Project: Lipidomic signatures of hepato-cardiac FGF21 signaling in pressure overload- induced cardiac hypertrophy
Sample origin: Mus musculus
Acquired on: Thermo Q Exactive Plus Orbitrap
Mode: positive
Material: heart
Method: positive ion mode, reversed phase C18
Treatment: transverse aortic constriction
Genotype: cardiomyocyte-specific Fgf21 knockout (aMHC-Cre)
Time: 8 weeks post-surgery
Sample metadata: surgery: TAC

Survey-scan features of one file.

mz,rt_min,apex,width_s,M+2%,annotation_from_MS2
235.1919,0.38,1.9e6,19,-,
229.1549,0.54,7.0e6,7,-,C11H21N2O3+
243.1836,0.54,4.6e6,11,-,
187.1444,0.54,2.8e6,11,-,
202.1805,0.54,2.1e6,7,-,
255.1817,0.57,5.7e8,5,-,
267.1815,0.57,3.9e7,5,-,
269.1972,0.57,5.7e6,7,-,
442.3390,0.57,4.2e6,5,-,
204.1709,0.57,3.1e6,9,-,
283.2130,0.57,3.1e6,7,-,
256.1795,0.57,2.2e6,9,-,
216.1709,0.60,4.8e6,7,-,
229.2024,0.66,4.5e6,15,-,
184.0823,0.66,1.0e6,15,-,
264.2183,0.69,1.7e6,93,-,
346.3105,0.76,7.0e6,8,-,
348.3262,0.79,1.5e6,8,-,
304.2999,0.82,5.5e7,7,-,
568.3410,0.91,2.7e7,6,-,LPC 22:6; C30H50NO7P [M+H]+
510.2835,0.94,8.0e6,8,-,
625.3831,0.94,1.8e6,8,-,
332.3312,1.01,1.7e8,13,3,
424.3426,1.04,1.0e7,6,-,CAR 18:2; C25H45NO4 [M+H]+
466.2934,1.14,3.8e7,5,-,LPE 17:1; C22H44NO7P [M+H]+
581.3936,1.14,2.5e6,7,-,
360.3627,1.20,4.2e7,7,-,
496.3402,1.23,1.5e8,8,4,LPC 16:0; C24H50NO7P [M+H]+
400.3425,1.23,1.2e7,6,-,CAR 16:0; C23H46NO4 [M]+
184.0737,1.23,1.5e6,7,-,
522.3564,1.26,7.4e6,12,-,LPC 18:1; C26H52NO7P [M+H]+
496.3323,1.26,2.1e6,11,-,
426.3583,1.29,6.6e6,6,-,CAR 18:1; C25H47NO4 [M+H]+
360.3627,1.36,9.3e7,6,-,C25H46N [M]+
235.1919,1.39,1.9e6,47,-,
510.3564,1.42,6.4e6,7,-,
524.3715,1.71,8.8e7,7,5,
428.3739,1.71,2.0e6,5,-,
388.3940,1.93,9.4e6,6,-,
235.1919,1.93,2.0e6,40,-,
538.3879,2.02,1.9e6,11,-,LPC 19:0; C27H56NO7P [M+H]+
440.4103,2.08,2.4e7,8,-,
552.4032,2.46,1.9e6,8,-,LPC 20:0; C28H58NO7P [M+H]+
235.1919,2.78,2.3e6,49,-,
264.2183,2.78,2.3e6,81,-,
236.1868,2.78,1.0e6,53,-,
723.5894,3.22,6.0e6,6,-,
264.2182,3.38,1.9e6,15,-,
338.3418,3.53,2.6e6,11,-,
235.1919,4.06,2.5e6,92,-,
828.5552,4.19,6.8e6,7,12,PC 40:9; C48H78NO8P [M+H]+
422.3996,4.25,9.7e6,7,-,
786.5084,4.40,8.9e6,8,-,PE 40:9; C45H72NO8P [M+H]+
878.5710,4.44,6.2e6,8,-,PC 44:12; C52H80NO8P [M+H]+
754.5395,4.44,1.1e6,8,-,
804.5552,4.47,5.7e6,8,-,PC 38:7; C46H78NO8P [M+H]+
235.1918,4.53,2.4e6,34,-,
778.5395,4.56,6.6e6,7,-,PC 36:6; C44H76NO8P [M+H]+
780.5553,4.65,1.3e7,9,14,
701.5604,4.68,5.4e6,8,-,SM 34:2;O2; C39H77N2O6P [M+H]+
854.5709,4.72,6.4e6,10,-,PC 42:10; C50H80NO8P [M+H]+
804.5552,4.78,1.5e7,13,11,PC 38:7; C46H78NO8P [M+H]+
880.5868,4.81,2.3e6,7,-,PC 44:11; C52H82NO8P [M+H]+
599.5043,4.84,1.6e6,5,-,
754.5393,4.87,9.4e5,9,-,
830.5658,4.93,7.0e8,8,12,
184.0736,4.93,1.2e7,8,-,
852.5520,4.93,2.7e6,15,-,
762.5084,4.97,9.3e6,8,-,PE 38:7; C43H72NO8P [M+H]+
812.5251,4.97,2.3e6,6,-,
730.5393,5.03,5.8e6,9,-,PC 32:2; C40H76NO8P [M+H]+
264.2181,5.03,1.9e6,8,-,
689.5605,5.12,4.3e6,11,-,
264.2182,5.15,2.0e6,7,-,
177.1237,5.15,1.2e6,30,-,
792.5552,5.18,1.7e7,9,12,C45H79NO8P+
810.5058,5.22,2.0e6,12,-,
208.1447,5.22,1.9e6,49,-,
937.6297,5.22,1.6e6,10,-,
623.5044,5.22,1.1e6,8,-,
788.5237,5.25,1.8e8,8,13,
756.5554,5.25,1.7e7,23,11,PC 34:3; C42H78NO8P [M+H]+
903.6240,5.25,2.9e6,8,-,
235.1919,5.25,2.5e6,39,-,
806.5703,5.28,9.7e7,8,13,PC 38:6; C46H80NO8P [M+H]+
780.5556,5.28,2.0e7,10,10,PC 36:5; C44H78NO8P [M+H]+
856.5865,5.28,5.4e6,8,-,PC 42:9; C50H82NO8P [M+H]+
832.5868,5.38,1.5e7,9,15,PC 40:7; C48H82NO8P [M+H]+
818.5709,5.38,5.0e6,13,12,C47H81NO8P+
719.5709,5.38,2.1e6,7,-,
575.5044,5.43,5.4e6,9,-,C37H68O5 [M+H-H2O]+
862.6186,5.43,2.5e6,9,-,
764.5452,5.43,1.5e6,7,-,
782.5707,5.50,1.1e8,10,13,
814.5759,5.50,5.3e6,10,-,
768.5554,5.53,2.2e6,10,-,
804.5532,5.53,2.2e6,12,-,
814.5399,5.60,3.8e6,9,-,
764.5241,5.63,1.3e7,7,12,
264.2183,5.63,2.1e6,36,-,
186.1240,5.63,1.3e6,47,-,
177.1238,5.66,1.4e6,19,-,
790.5399,5.69,8.2e6,9,-,
776.5242,5.69,3.5e6,11,-,
816.5919,5.72,1.1e6,15,-,
744.5551,5.78,6.3e6,10,-,C41H79NO8P+
794.5715,5.78,2.4e6,13,-,
703.5768,5.81,1.5e8,8,9,
858.6024,5.81,1.4e6,10,-,PC 42:8; C50H84NO8P [M+H]+
806.5655,5.85,2.2e9,10,11,
184.0735,5.85,4.1e7,10,-,C5H15NO4P+
740.5238,5.85,6.9e6,10,-,
651.5358,5.85,1.7e6,10,-,
369.3516,5.88,2.7e6,12,-,C27H45+
790.5774,5.88,1.6e6,12,-,PC O-38:7; C46H80NO7P [M+H]+
772.5294,5.91,3.5e7,8,12,C45H75NO7P+
764.5601,5.91,1.1e6,13,-,
706.5395,5.97,7.8e6,9,10,PC 30:0; C38H76NO8P [M+H]+
770.5713,5.97,3.1e6,15,-,C43H81NO8P+
828.5515,5.97,2.4e6,23,-,
450.4309,6.00,3.5e6,9,-,
746.5134,6.00,1.1e6,7,-,
778.5765,6.00,9.2e5,7,-,
832.5855,6.04,1.2e8,11,13,PC 40:7; C48H82NO8P [M+H]+
854.5677,6.04,1.3e6,10,-,
729.5920,6.10,1.0e7,12,9,SM 36:2;O2; C41H81N2O6P [M+H]+
951.6452,6.13,3.0e6,10,-,
235.1918,6.13,2.3e6,52,-,
202.1440,6.13,1.4e6,14,-,
836.5449,6.17,3.0e7,12,14,PS 40:6; C46H78NO10P [M+H]+
734.5137,6.17,2.8e6,8,-,
766.5755,6.20,3.8e6,9,-,C44H81NO7P+
651.5358,6.20,2.0e6,15,-,
911.5772,6.20,1.0e6,15,-,
792.7168,6.20,9.4e5,11,-,
786.5049,6.20,9.1e5,12,-,
732.5554,6.23,2.5e7,14,10,
764.5237,6.26,6.0e8,10,11,
627.5360,6.26,4.6e7,8,10,
904.5919,6.26,9.8e6,8,16,
887.5654,6.26,8.5e6,8,-,
858.6017,6.26,7.9e6,8,13,PC 42:8; C50H84NO8P [M+H]+
879.6233,6.26,6.6e6,12,13,
623.5044,6.26,6.3e6,10,-,
1002.6650,6.26,3.4e6,10,-,
946.6390,6.26,3.4e6,10,-,
685.6255,6.26,9.1e5,62,-,
782.5684,6.29,9.5e8,8,13,
722.5134,6.36,4.6e6,10,-,
748.5293,6.36,4.0e6,10,-,
790.5389,6.42,3.1e8,10,12,
808.5844,6.42,2.8e8,10,13,
905.6394,6.42,3.7e6,10,-,
649.5201,6.42,3.3e6,10,-,
774.5450,6.42,2.4e6,10,-,
196.1446,6.42,1.6e6,11,-,C10H18N3O+
742.5764,6.42,1.3e6,12,-,
705.5920,6.46,1.6e7,8,-,SM 34:0;O2; C39H81N2O6P [M+H]+
820.5853,6.46,1.0e7,10,-,C47H83NO8P+
603.5355,6.49,7.5e6,8,-,C39H72O5 [M+H-H2O]+
880.5922,6.49,1.2e6,8,-,
863.5661,6.49,1.1e6,8,-,
758.5671,6.55,7.4e8,9,11,
790.5743,6.55,2.3e8,11,14,PC O-38:7; C46H80NO7P [M+H]+
577.5199,6.55,2.3e7,11,8,C37H69O4+
184.0735,6.55,2.2e7,29,-,
834.6019,6.55,7.4e6,13,11,PC 40:6; C48H84NO8P [M+H]+
766.5593,6.55,3.7e6,11,-,
749.5344,6.55,2.3e6,11,-,
812.5437,6.58,2.5e6,15,-,
864.6336,6.58,2.3e6,11,-,
780.5526,6.61,1.7e6,11,-,
724.5290,6.65,3.2e6,10,-,
816.5561,6.68,2.9e6,10,-,
838.5607,6.68,1.5e6,14,-,
717.5920,6.71,1.3e7,10,9,SM 35:1;O2; C40H81N2O6P [M+H]+
784.5858,6.74,2.1e8,11,12,
820.5859,6.74,5.1e7,10,14,C47H83NO8P+
740.5243,6.74,4.0e7,10,10,PE 36:4; C41H74NO8P [M+H]+
816.5914,6.74,2.1e7,11,13,PC O-40:8; C48H82NO7P [M+H]+
651.5357,6.74,2.5e6,13,-,
867.5871,6.74,1.2e6,9,-,
965.6604,6.78,1.6e6,13,-,
850.5609,6.78,1.0e6,11,-,
909.6343,6.78,9.6e5,9,-,
846.6019,6.84,1.5e6,11,-,
720.5552,6.87,6.9e6,11,9,PC 31:0; C39H78NO8P [M+H]+
788.5450,6.87,1.4e6,15,-,
792.5911,6.90,6.0e7,11,12,PC O-38:6; C46H82NO7P [M+H]+
766.5400,6.90,4.7e7,11,11,
778.5400,6.90,3.5e6,10,-,
881.6400,6.90,1.6e6,9,-,
629.5515,6.96,2.3e6,8,-,
792.5564,7.00,4.1e6,10,-,C45H79NO8P+
808.5864,7.03,3.6e7,13,-,
716.5243,7.03,2.8e7,10,8,
818.6070,7.03,9.7e6,11,13,PC O-40:7; C48H84NO7P [M+H]+
743.6084,7.03,2.5e6,11,-,SM 37:2;O2; C42H83N2O6P [M+H]+
1496.0494,7.06,6.4e6,9,30,
266.2842,7.06,2.3e6,9,-,
607.5093,7.06,2.3e6,9,-,
364.2612,7.06,2.0e6,9,-,
603.5357,7.06,2.0e6,22,-,C39H72O5 [M+H-H2O]+
748.5284,7.10,3.6e8,9,13,
766.5754,7.10,3.9e7,11,11,C44H81NO7P+
863.6287,7.10,4.3e6,11,-,
385.2738,7.10,1.9e6,11,-,
508.2829,7.10,1.3e6,9,-,
244.1657,7.10,9.0e5,53,-,
746.5718,7.12,5.3e6,15,-,
214.1552,7.12,1.7e6,61,-,
770.5107,7.12,1.5e6,15,-,
778.5395,7.18,3.1e7,8,10,PE 39:6; C44H76NO8P [M+H]+
742.5400,7.22,2.2e7,10,11,
228.1708,7.22,1.0e7,63,-,
235.1918,7.22,2.7e6,65,-,
264.2182,7.22,2.2e6,65,-,
280.2132,7.22,1.2e6,103,-,
774.5446,7.25,1.4e8,12,14,C45H77NO7P+
796.5860,7.25,1.8e7,12,12,C45H83NO8P+
810.6014,7.25,5.3e6,25,-,PC 38:4; C46H84NO8P [M+H]+
804.5911,7.25,2.1e6,12,-,
889.6442,7.25,1.7e6,14,-,
796.5265,7.31,1.8e6,13,-,C45H76NNaO7P+
257.1860,7.31,1.4e6,80,-,
804.5555,7.31,1.0e6,11,-,
822.6023,7.35,3.2e6,13,-,C47H85NO8P+
255.1703,7.35,1.4e6,105,-,
308.2332,7.35,1.2e6,66,-,
750.5452,7.41,8.7e6,9,10,
186.1239,7.41,1.4e6,44,-,
177.1237,7.41,1.3e6,57,-,
192.1385,7.41,1.1e6,109,-,
742.5760,7.47,1.6e7,13,11,PC O-34:3; C42H80NO7P [M+H]+
768.5916,7.47,6.8e6,17,11,PC O-36:4; C44H82NO7P [M+H]+
766.5397,7.50,8.9e6,15,-,C43H77NO8P+
297.2172,7.53,1.0e6,65,-,
772.5864,7.56,1.5e7,12,11,C43H83NO8P+
794.6072,7.56,1.4e7,12,12,PC O-38:5; C46H84NO7P [M+H]+
804.5915,7.56,3.4e6,10,13,C47H83NO7P+
777.5637,7.56,1.0e6,10,-,
856.5820,7.60,1.9e6,25,-,C48H84NO8P [M+Na]+
724.5291,7.63,4.7e7,10,9,
810.6029,7.63,1.2e7,10,20,
798.6034,7.63,1.3e6,8,-,
820.6245,7.63,1.2e6,8,-,PC O-40:6; C48H86NO7P [M+H]+
834.5965,7.66,2.0e9,12,10,
184.0735,7.66,3.5e7,14,-,
208.7742,7.66,1.3e6,8,-,
731.6080,7.69,5.3e7,12,10,SM 36:1;O2; C41H83N2O6P [M+H]+
750.5445,7.76,5.2e7,10,10,
744.5913,7.76,8.3e6,14,13,
754.5391,7.76,3.2e6,10,-,PE 37:4; C42H76NO8P [M+H]+
860.6159,7.79,1.4e7,10,15,
762.5443,7.79,4.5e6,10,-,C44H77NO7P+
768.5555,7.79,1.6e6,10,-,
857.5862,7.79,1.1e6,24,-,
734.5714,7.83,2.4e8,14,11,
790.7743,7.83,5.9e6,12,24,
789.7684,7.83,3.5e6,14,-,
1468.1330,7.83,2.2e6,10,53,
780.5554,7.83,1.2e6,10,-,
788.7622,7.83,9.7e5,12,-,
756.5523,7.89,1.3e6,14,-,
770.6070,7.93,2.1e6,17,-,
776.5598,7.96,8.4e6,11,12,
1494.1483,7.96,1.0e6,13,-,
700.5290,8.02,1.5e7,11,10,
757.6249,8.05,1.7e7,15,10,SM 38:2;O2; C43H85N2O6P [M+H]+
782.5680,8.05,2.5e6,15,-,C42H82NNaO8P+
730.5396,8.08,1.6e6,12,-,
760.5840,8.11,5.4e8,15,12,PC 34:1; C42H82NO8P [M+H]+
752.5615,8.11,3.2e6,12,-,
762.5453,8.14,1.6e7,10,14,
768.5546,8.18,1.2e6,8,-,
783.6383,8.18,1.1e6,12,-,
726.5447,8.21,5.2e6,16,11,
792.5544,8.27,8.9e8,12,13,PE 40:6; C45H78NO8P [M+H]+
907.6549,8.27,8.7e6,16,15,
651.5360,8.27,8.4e6,12,13,
810.5999,8.31,9.8e8,12,14,PC 38:4; C46H84NO8P [M+H]+
818.5698,8.37,1.1e7,10,16,
836.6162,8.41,1.8e8,12,14,
832.5842,8.41,1.0e6,15,-,
750.5452,8.44,6.7e6,15,11,
692.5239,8.44,1.1e6,8,-,
848.6177,8.54,4.1e6,15,-,C49H87NO8P+
733.6235,8.56,2.0e6,9,-,SM 36:0;O2; C41H85N2O6P [M+H]+
605.5513,8.56,1.4e6,15,-,
192.1385,8.56,1.0e6,25,-,
818.6068,8.63,1.8e7,13,13,PC O-40:7; C48H84NO7P [M+H]+
794.6074,8.63,1.0e6,19,-,
786.5997,8.66,4.6e8,13,12,C44H85NO8P+
718.5396,8.66,8.5e6,15,10,PE 34:1; C39H76NO8P [M+H]+
808.5833,8.66,3.1e6,17,-,
748.5872,8.66,1.1e6,13,-,
812.6178,8.72,9.4e6,15,13,
778.5552,8.79,7.7e7,9,13,
722.5287,8.79,1.9e7,9,12,
790.5546,8.79,6.0e6,9,-,
850.6098,8.79,3.3e6,8,-,
791.5856,8.79,2.6e6,9,-,
863.6068,8.79,2.0e6,9,-,
818.5871,8.79,1.5e6,9,-,
738.5442,8.79,1.4e6,11,-,
808.5645,8.79,1.4e6,9,-,
822.5805,8.79,1.3e6,9,-,
873.6285,8.79,1.1e6,8,-,
862.6121,8.79,9.2e5,8,-,
663.4553,8.82,3.7e7,9,10,
804.5697,8.82,4.2e6,9,-,
680.4812,8.82,3.8e6,9,-,
836.5968,8.82,2.2e6,11,-,
853.6023,8.82,2.0e6,9,-,
867.6171,8.82,1.9e6,9,-,
864.6281,8.82,1.6e6,9,-,
877.6235,8.82,1.4e6,9,-,
327.0780,8.82,1.2e6,8,-,
839.5870,8.82,1.2e6,9,-,
906.6383,8.82,1.0e6,9,-,
264.2182,8.85,2.2e6,51,-,
768.5551,8.88,2.7e8,11,12,
848.6177,8.88,4.8e7,11,14,
883.6549,8.88,6.9e6,13,14,
627.5359,8.88,4.3e6,9,-,
745.6237,8.91,1.9e7,11,10,SM 37:1;O2; C42H85N2O6P [M+H]+
235.1918,8.91,2.4e6,42,-,
771.6387,8.91,1.6e6,12,-,
790.5371,8.91,1.5e6,19,-,
764.5610,8.91,1.5e6,9,-,
718.5759,8.94,4.3e6,17,-,PC O-32:1; C40H80NO7P [M+H]+
794.5707,8.98,2.7e7,12,11,PE 40:5; C45H80NO8P [M+H]+
909.6707,9.01,9.5e5,8,-,
748.5864,9.07,2.6e6,15,-,PC 33:0; C41H82NO8P [M+H]+
806.5707,9.11,3.2e6,15,19,C46H81NO8P+
235.1919,9.11,2.5e6,45,-,
634.5416,9.11,2.0e6,9,-,
820.6230,9.13,3.7e6,19,14,PC O-40:6; C48H86NO7P [M+H]+
862.6334,9.23,3.2e6,15,-,PC 42:6; C50H88NO8P [M+H]+
766.5371,9.23,9.6e5,8,-,
744.5561,9.26,6.5e7,10,10,
744.5909,9.26,2.3e7,14,10,
859.6550,9.26,2.3e6,12,-,
603.5356,9.26,1.2e6,10,-,
790.6118,9.26,9.7e5,10,-,
836.6176,9.29,3.4e7,12,15,
770.5721,9.29,1.7e6,11,-,
776.5597,9.32,2.8e8,13,13,C45H79NO7P+
812.6175,9.32,3.7e7,13,14,PC 38:3; C46H86NO8P [M+H]+
774.6030,9.32,1.0e7,17,-,
771.6396,9.32,5.5e6,11,-,SM 39:2;O2; C44H87N2O6P [M+H]+
752.5604,9.32,4.5e6,13,-,
294.3155,9.32,1.7e6,11,-,
635.5410,9.32,1.6e6,17,-,
392.2926,9.32,9.8e5,9,-,
891.6600,9.36,3.7e6,13,17,
794.6065,9.36,2.9e6,13,-,PC O-38:5; C46H84NO7P [M+H]+
385.2739,9.36,1.2e6,11,-,
720.5915,9.39,7.7e6,15,10,PC O-32:0; C40H82NO7P [M+H]+
798.5419,9.39,1.7e6,25,-,
816.7206,9.39,9.4e5,89,-,
802.5759,9.42,6.9e6,11,13,C47H81NO7P+
534.5255,9.42,2.9e6,9,-,Cer 35:1;O2; C35H69NO3 [M+H-H2O]+
552.5361,9.42,2.2e6,9,-,
806.5710,9.48,1.7e7,11,13,
824.6180,9.58,7.0e6,15,15,C47H87NO8P+
746.6075,9.61,3.7e6,25,-,
658.5417,9.67,9.8e5,7,-,
850.6338,9.73,1.2e6,17,-,
778.5761,9.79,4.9e6,13,16,
770.6070,9.89,9.8e5,19,-,
794.5710,9.92,2.2e7,11,12,
816.5529,9.92,1.2e6,9,-,
211.1918,9.92,1.1e6,286,-,
909.6710,9.92,1.0e6,7,-,
796.6229,9.92,9.6e5,17,-,
702.5445,9.96,6.1e6,11,-,
770.5709,9.96,5.1e6,11,-,C43H81NO8P+
800.6177,9.98,5.8e6,17,13,C45H87NO8P+
752.5605,10.11,2.9e7,12,12,
774.5421,10.11,1.5e6,11,-,
867.6600,10.11,1.4e6,13,-,
838.6334,10.14,5.7e6,13,15,
235.1918,10.14,2.6e6,28,-,
862.6334,10.17,5.2e6,15,14,PC 42:6; C50H88NO8P [M+H]+
782.5707,10.17,3.3e6,11,-,
778.5758,10.20,1.9e7,13,12,
759.6390,10.24,5.6e7,13,12,SM 38:1;O2; C43H87N2O6P [M+H]+
235.1917,10.26,2.5e6,7,-,
785.6543,10.26,1.8e6,15,-,SM 40:2;O2; C45H89N2O6P [M+H]+
781.6205,10.26,1.7e6,15,-,
235.1918,10.36,2.5e6,15,-,
772.6227,10.39,1.3e6,22,-,
762.6021,10.42,1.7e7,17,11,PC 34:0; C42H84NO8P [M+H]+
728.5602,10.57,1.5e7,13,11,
754.5760,10.57,1.7e6,15,-,
843.6598,10.57,1.0e6,11,-,
811.6698,10.61,1.1e7,13,14,SM 42:3;O2; C47H91N2O6P [M+H]+
758.5709,10.64,1.1e6,13,-,
788.6172,10.67,1.7e8,17,12,PC 36:1; C44H86NO8P [M+H]+
